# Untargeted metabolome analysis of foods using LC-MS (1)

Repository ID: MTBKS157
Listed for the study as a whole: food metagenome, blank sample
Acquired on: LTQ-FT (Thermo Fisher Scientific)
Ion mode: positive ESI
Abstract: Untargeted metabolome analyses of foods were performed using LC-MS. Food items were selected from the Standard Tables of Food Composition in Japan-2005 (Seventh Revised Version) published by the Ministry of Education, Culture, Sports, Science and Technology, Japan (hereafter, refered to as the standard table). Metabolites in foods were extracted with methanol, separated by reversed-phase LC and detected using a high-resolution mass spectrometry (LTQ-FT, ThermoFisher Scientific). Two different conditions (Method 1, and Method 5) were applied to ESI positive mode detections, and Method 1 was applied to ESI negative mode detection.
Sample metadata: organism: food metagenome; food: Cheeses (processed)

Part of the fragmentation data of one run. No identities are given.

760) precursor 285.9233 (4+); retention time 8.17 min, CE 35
146.9390 77
229.6743 41
230.4244 47
231.1737 80
234.7414 232
238.7467 44
248.5092 69
251.2904 431
254.0500 338
260.1971 83
270.2205 107
274.9237 74
277.4560 999
279.1833 43
303.3011 113
311.7172 401
312.3405 95
317.7002 43
326.3691 484
332.4217 283
338.6125 662
369.4524 41
375.5298 105
380.4397 164
382.3742 156
383.4907 49
458.4144 64
519.5491 48

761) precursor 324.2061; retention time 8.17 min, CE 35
212.0876 31
268.1335 999

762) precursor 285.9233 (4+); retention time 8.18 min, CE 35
147.0845 115
229.4857 63
231.0779 87
234.5724 245
248.2241 68
249.3692 64
251.3636 664
254.0178 453
260.3557 169
270.3905 231
274.9396 170
277.4979 999
291.1580 84
294.3226 46
298.4490 57
303.2511 73
311.9010 557
312.9081 71
318.4846 45
326.4028 551
332.5557 261
338.4588 538
360.1035 47
375.3825 51
380.4316 195
382.3282 207
412.3434 75
429.6436 126

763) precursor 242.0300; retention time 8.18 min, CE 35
107.0010 24
121.1441 24
196.0849 44
200.8472 999
214.1371 49
223.1060 25
224.1471 97

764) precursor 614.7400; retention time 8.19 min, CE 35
246.9818 101
341.2953 414
362.2489 239
497.0805 223
509.7890 162
535.0717 219
572.7682 999
577.2827 208
586.5984 599
596.5322 131
597.3171 812

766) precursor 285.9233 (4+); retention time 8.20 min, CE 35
147.0016 130
230.9420 103
234.5720 272
239.0357 52
248.0888 78
251.2244 495
251.8310 124
254.0310 435
260.3851 101
270.3025 112
274.9684 100
277.3822 999
291.0068 106
294.5881 49
296.6230 53
298.2297 75
311.8589 669
326.4268 584
332.3310 244
332.9491 49
338.4415 581
371.6842 50
375.4332 102
380.4467 181
382.4670 165
412.3774 68
429.3444 65
458.4175 81

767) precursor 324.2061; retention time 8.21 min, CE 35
212.1236 35
268.1784 999

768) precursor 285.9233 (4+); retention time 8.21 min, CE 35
146.9633 114
229.8579 84
231.1486 64
234.8438 295
238.6322 55
248.0335 69
251.3538 561
254.0265 423
260.2223 103
270.3540 132
274.7938 99
277.3749 999
291.0883 77
303.3020 51
311.9157 698
326.3871 493
327.0664 55
332.5141 275
338.4367 502
339.1523 59
365.3146 69
375.4957 91
380.5447 260
382.2979 121
412.3999 69
429.5605 74
458.3286 71
519.4071 78

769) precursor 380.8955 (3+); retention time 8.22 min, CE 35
147.0682 78
231.0595 68
251.2159 57
303.1744 54
311.8633 999
312.9061 57
337.8680 50
351.6769 60
362.8207 50
364.2907 73
365.4857 70
369.4674 316
371.3828 41
371.9904 87
412.3903 46
429.5742 92
458.4610 52
489.0724 935
490.1045 44
498.1879 157
501.3597 40
502.5670 42
506.8686 160
507.6054 106
519.3898 457
520.4820 200
622.5187 145
746.6550 73

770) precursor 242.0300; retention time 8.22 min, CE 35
135.0315 26
170.2113 11
196.0281 20
197.0156 21
200.8515 999
212.8154 27
214.0018 12
220.1403 70
224.1244 119
225.2002 50
227.0534 32
229.8140 50
236.2233 27

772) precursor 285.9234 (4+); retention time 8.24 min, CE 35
130.0501 68
147.0379 112
229.8079 91
234.7496 403
247.8127 69
251.3063 568
254.1697 485
260.3642 196
266.1846 61
270.3246 225
274.8188 192
277.2972 999
291.0560 46
294.1881 92
296.6996 75
303.0745 92
311.8660 874
312.8469 49
326.5155 836
332.3867 330
338.4398 631
371.6904 56
380.3842 201
382.4182 208
412.3346 91
429.6239 159
458.3404 71
519.4931 70

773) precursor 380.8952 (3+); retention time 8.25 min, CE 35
146.9642 77
251.1877 250
252.0925 81
254.3478 58
284.1627 57
311.8285 999
312.9041 68
351.4359 78
361.7080 102
369.5348 157
429.3252 117
429.9434 54
444.4067 88
445.0609 41
488.9126 490
489.7340 243
493.0085 39
493.6222 42
498.1381 95
501.4000 78
506.9302 76
507.6148 82
518.8339 45
519.4590 539
520.3094 42
541.9426 168
587.5562 37
622.4388 123

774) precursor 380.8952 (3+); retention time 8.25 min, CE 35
146.8861 97
231.0447 97
251.3335 364
254.2724 70
284.3134 69
303.1667 92
311.7249 980
312.3274 281
313.0186 82
326.4022 79
360.3980 71
362.3236 82
365.7287 117
369.4782 357
371.5323 135
374.9609 87
429.3637 276
430.0131 75
459.4824 78
489.0888 999
498.0877 281
501.4910 127
507.1878 435
519.4689 726
520.4965 152
541.4636 222
622.4782 183
623.5094 75

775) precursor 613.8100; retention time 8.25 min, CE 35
271.7703 312
326.5045 999
576.9548 736
585.6577 430

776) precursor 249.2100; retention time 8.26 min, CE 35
100.8598 48
114.9838 132
117.0453 53
158.8186 31
166.0935 15
172.9183 999
174.9857 68
186.9557 25
192.9396 41
202.9791 21
207.8770 25
221.0264 127
229.8425 23
230.9963 107
242.2470 22
243.8260 23

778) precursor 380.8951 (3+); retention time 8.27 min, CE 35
146.9940 90
251.2699 346
260.2855 64
266.3505 55
294.4013 61
311.8072 950
326.5562 59
338.4842 109
360.2787 51
364.3951 109
365.5428 267
369.3441 140
371.4901 59
429.4144 215
430.1082 57
445.2358 61
480.0850 68
489.1989 999
490.0795 76
498.1468 195
499.0091 62
501.4284 44
507.0901 239
508.2260 44
519.4233 487
520.4737 122
541.6131 93
622.3934 191

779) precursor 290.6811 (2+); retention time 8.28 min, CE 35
129.1141 14
246.2684 27
255.3450 10
272.8923 14
281.8258 999
416.3020 25
434.3532 11
452.4515 18

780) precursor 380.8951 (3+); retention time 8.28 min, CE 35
251.2546 153
284.0326 40
311.7560 582
312.4083 327
318.0733 53
326.3247 79
360.2530 53
361.4946 66
365.4605 160
369.3718 366
375.3678 82
429.4472 194
444.3108 67
458.2906 81
489.1640 999
490.1214 54
498.0080 166
499.0172 72
507.3412 152
508.0677 41
519.4466 543
520.4633 242
541.9704 44
605.6573 51
622.4833 174
623.6254 43
746.4654 56
747.6395 45

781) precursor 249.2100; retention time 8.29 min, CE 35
132.9851 15
145.0641 11
158.9567 23
172.8640 999
188.9648 22
191.0599 24
193.0806 16
202.9190 100
205.0515 18
207.8987 30
221.0521 43
231.2018 74
231.8310 13

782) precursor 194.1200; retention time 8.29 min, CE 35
69.9101 23
84.0603 113
98.9342 12
109.9686 10
129.0222 188
130.0164 257
140.9723 114
147.1140 999
148.1291 52
149.0726 37
152.8821 21
154.0285 31
156.1346 29
164.8945 52
168.0926 287
168.9988 185
173.0725 136
176.0672 64
176.9583 48
189.1635 24
189.9313 27

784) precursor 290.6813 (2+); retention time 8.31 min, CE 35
246.3741 15
255.3741 33
281.7991 999
416.2471 20
434.2220 12
452.0476 20

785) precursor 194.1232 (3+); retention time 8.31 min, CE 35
129.0616 17
130.0769 19
142.5056 17
147.0265 73
170.4113 16
173.2103 32
179.2189 14
182.1656 21
188.3741 85
203.6534 23
206.8686 16
208.6909 32
217.7261 97
226.5827 73
246.3118 539
247.2636 35
255.2590 999
345.3459 28
363.2191 27
381.3727 13

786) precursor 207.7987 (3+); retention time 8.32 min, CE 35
85.5365 17
89.0200 121
93.8869 19
101.2171 39
105.1067 43
132.9870 258
145.0429 265
146.2383 25
148.1205 21
151.0103 999
161.0806 48
162.0989 77
162.9532 20
166.8578 511
173.0773 54
178.7961 63
179.9829 46
185.0945 74
189.6398 252
190.6661 141
191.2937 48
193.1123 28
196.1293 91
198.2193 38
198.8905 46
266.2675 23
267.4490 34
339.4217 27

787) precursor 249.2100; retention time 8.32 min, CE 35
122.9386 11
158.9980 33
172.9812 999
203.7876 65
204.8706 23
207.2378 53
220.9531 250
226.0296 13
230.8527 208
232.1632 30
243.1571 57

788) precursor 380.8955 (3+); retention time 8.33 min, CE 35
147.0532 54
231.2005 75
251.3067 158
254.2766 40
284.2509 66
311.8336 999
312.7751 49
326.6760 43
338.2061 66
360.3400 39
361.2839 40
364.3227 89
365.4961 93
369.4915 131
371.5098 78
372.3830 44
375.3985 42
429.5179 216
489.0510 829
490.0334 183
498.1538 126
507.1275 190
508.0301 73
519.4528 415
520.5360 120
541.7648 84
622.4120 157
623.3082 61

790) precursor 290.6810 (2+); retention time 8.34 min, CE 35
246.5172 16
255.3634 20
273.0262 12
281.7802 999
416.3788 16
452.3860 16

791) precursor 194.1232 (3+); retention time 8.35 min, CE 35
129.0347 17
130.0651 20
147.0543 45
170.6174 19
173.1138 14
182.1310 16
188.3994 102
197.9739 14
203.6467 17
206.7604 22
208.6379 30
217.6800 69
226.5012 64
227.2581 11
246.3383 587
247.2636 27
255.2966 999
284.1797 17
345.1795 30
363.3157 24
381.2166 12

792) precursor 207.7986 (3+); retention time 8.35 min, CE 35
88.9921 104
92.8571 17
128.5665 31
132.9816 237
136.1954 14
145.0592 253
151.0098 999
152.0806 12
155.8129 30
161.0290 17
162.0008 35
163.2334 11
166.2861 107
166.9773 298
172.1134 63
179.0475 11
180.0277 56
189.8243 291
190.9752 55
198.4378 427
201.6445 106
267.2300 32
274.3362 96

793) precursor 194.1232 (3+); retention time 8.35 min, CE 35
130.0511 15
142.7407 19
146.9582 52
179.4077 12
188.4801 134
203.6476 31
206.7144 13
208.6461 21
217.7141 72
226.4848 84
227.3035 16
246.3187 541
247.1528 38
255.3182 999
256.3294 23
284.2518 13
345.2863 32
363.4110 14
381.2675 16

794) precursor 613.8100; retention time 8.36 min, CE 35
567.5704 999

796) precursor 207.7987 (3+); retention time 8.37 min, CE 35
84.0498 117
89.0514 441
101.2199 139
133.1797 248
137.9684 117
144.7769 460
145.3909 373
146.1734 383
150.9519 999
166.9282 517
189.3286 867
190.1533 230
198.5360 185
210.1618 311
302.6502 86

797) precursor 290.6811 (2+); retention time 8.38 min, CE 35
129.0027 16
246.3776 16
281.8511 999
282.8517 40
416.3263 13
452.3644 13

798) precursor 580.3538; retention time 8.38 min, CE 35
223.1176 45
230.9128 279
238.8656 55
248.0535 100
262.0678 73
266.3045 338
284.2386 580
327.1424 16
369.1157 14
398.4294 52
411.9674 51
416.3454 402
434.0901 25
434.7035 57
490.9257 18
509.6114 105
515.0096 21
539.0938 52
544.2776 41
544.9633 20
547.1545 104
562.5040 999

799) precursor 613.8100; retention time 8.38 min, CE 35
397.1690 183
541.2750 588
590.8823 999
604.5092 575

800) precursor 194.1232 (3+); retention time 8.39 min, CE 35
129.1026 15
130.0277 15
142.5715 25
147.1236 56
170.5718 16
173.2837 21
182.2380 11
188.3398 109
189.1090 12
203.7115 19
206.9620 26
208.6757 34
217.7123 88
226.4531 55
227.4637 11
246.3196 574
247.3051 34
255.3062 999
256.2668 33
266.2689 14
282.3632 19
284.3359 11
345.3006 33
363.2405 20

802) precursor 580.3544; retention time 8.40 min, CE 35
179.0048 11
231.1495 31
248.0338 26
266.2209 366
279.1944 60
284.1414 285
297.2531 65
394.3973 103
398.4072 37
412.3873 188
416.3849 159
417.7670 19
434.3214 64
452.3880 63
484.4589 18
489.5312 14
506.9432 15
509.5591 29
522.4097 23
538.9451 20
544.5270 51
545.4940 64
556.2949 42
561.0340 40
562.4920 999

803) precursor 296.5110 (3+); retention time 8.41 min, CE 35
128.8715 18
130.0611 20
146.9993 76
216.4111 47
230.0274 23
231.1765 31
248.3173 27
249.2351 90
275.9862 47
279.5063 100
285.2670 382
285.9980 36
290.9680 999
303.2530 35
311.9224 297
353.7314 154
354.4543 80
362.6625 75
363.3133 42
371.9886 221
380.2801 172
380.9278 101
412.3950 37
427.3808 19
458.3640 34
459.2520 31
476.4225 35
595.5175 24

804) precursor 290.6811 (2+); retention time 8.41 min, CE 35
129.0391 10
246.2536 13
255.1657 11
281.8595 999
282.7955 16
416.3492 20
452.3352 19

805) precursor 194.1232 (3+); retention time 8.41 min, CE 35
130.0520 19
142.9442 13
146.9819 49
170.4583 24
173.1946 18
188.4694 147
203.6917 33
206.8045 14
208.6063 30
217.7378 68
226.5205 81
246.3232 540
247.0927 28
255.3263 999
284.2871 14
345.2837 42
363.2645 26

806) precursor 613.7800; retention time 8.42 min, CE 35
303.8024 352
504.9158 341
568.3840 386
569.0236 180
576.4846 290
582.0344 999

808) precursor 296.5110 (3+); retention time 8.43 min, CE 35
101.0280 17
128.9736 16
130.0089 25
147.0362 59
216.2686 46
231.1265 13
248.2321 13
249.1952 87
250.2278 20
266.3379 17
276.2845 15
279.4012 158
285.1855 445
290.9390 999
291.7999 14
307.3935 27
311.8773 303
353.9560 183
362.8874 132
371.6496 129
372.3964 35
380.4265 344
412.4745 31
458.4938 47
459.4312 27
476.3954 18
587.3917 20
595.7892 11

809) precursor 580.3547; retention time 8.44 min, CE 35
231.0648 84
248.1928 62
266.2262 288
279.0940 11
284.2076 196
293.9996 15
366.8409 21
377.3691 15
394.3768 175
398.4193 29
412.4321 95
416.4050 228
434.2469 59
452.3333 77
487.9457 25
530.5429 24
535.1343 40
544.6037 16
545.7957 14
562.5157 999
563.5280 11

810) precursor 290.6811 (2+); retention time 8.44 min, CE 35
246.4663 14
255.4020 20
281.9074 999
282.7864 19
416.3228 17
452.3939 19

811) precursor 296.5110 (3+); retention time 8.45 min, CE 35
129.0368 11
130.1199 13
147.0302 36
216.2054 25
249.2031 28
266.2847 16
275.3951 15
279.3141 43
280.0070 10
285.1690 193
286.1695 17
290.9717 999
311.7841 105
353.9424 79
362.6046 76
363.3823 15
372.0593 100
380.5770 204
412.5391 14
458.1879 14
588.4274 24

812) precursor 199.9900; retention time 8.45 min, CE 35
69.0335 14
97.0219 13
112.0666 24
113.9630 11
125.9574 17
152.0996 10
154.1050 26
158.9382 999
164.1923 16
182.1564 70
191.0553 30

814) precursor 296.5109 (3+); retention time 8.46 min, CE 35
129.1464 25
130.0585 27
147.0413 65
216.2153 63
224.7393 18
231.2698 23
248.2062 14
249.1355 88
270.0392 13
276.0644 32
279.3492 133
285.2749 400
290.9828 999
311.7255 190
312.3722 74
353.8070 143
354.4849 50
362.8166 158
371.6632 176
372.3844 71
380.2886 299
380.9418 116
412.3169 45
458.3083 43
459.3683 24
476.5047 23
587.4367 17
595.4579 17

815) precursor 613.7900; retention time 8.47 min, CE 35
566.5049 999
601.9982 741

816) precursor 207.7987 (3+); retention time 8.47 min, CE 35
133.1197 273
146.6869 292
150.7702 166
151.5841 155
162.6917 101
166.9768 999
186.7002 921
188.0922 226
239.3693 462
253.1054 226

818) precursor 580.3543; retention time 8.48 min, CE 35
203.0452 14
231.1484 93
232.1744 34
247.2938 20
248.2525 66
249.2802 15
266.2152 276
267.1783 43
280.3049 16
284.2950 233
294.2444 12
297.1776 114
394.1816 128
398.2831 14
412.3250 160
416.3767 165
417.4313 80
434.2454 53
435.4534 43
452.3585 89
453.4833 20
469.2288 11
491.2753 15
535.9051 12
544.2678 26
557.8228 13
562.4224 999
563.4929 440

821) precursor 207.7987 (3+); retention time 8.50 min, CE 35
88.9553 104
119.5642 85
133.8360 117
150.9310 54
152.1348 519
163.9944 165
166.9375 999
180.1649 294
184.8826 43
187.4995 315
190.1228 301
191.0548 41
192.2231 20
202.5105 569
231.1004 57
238.9714 48
262.0639 44
274.4688 70
322.4051 77

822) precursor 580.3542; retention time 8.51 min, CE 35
231.2028 74
248.1615 59
248.9547 40
266.1959 280
267.2181 66
279.3040 12
284.1973 307
285.1755 56
297.1926 112
298.1582 34
376.8323 18
394.3837 103
412.3697 195
413.3701 44
416.2553 171
434.4888 59
435.4871 41
452.2831 90
453.2574 18
509.1171 17
528.2876 14
539.8145 11
544.3845 14
545.5609 43
562.4800 999
563.4240 373
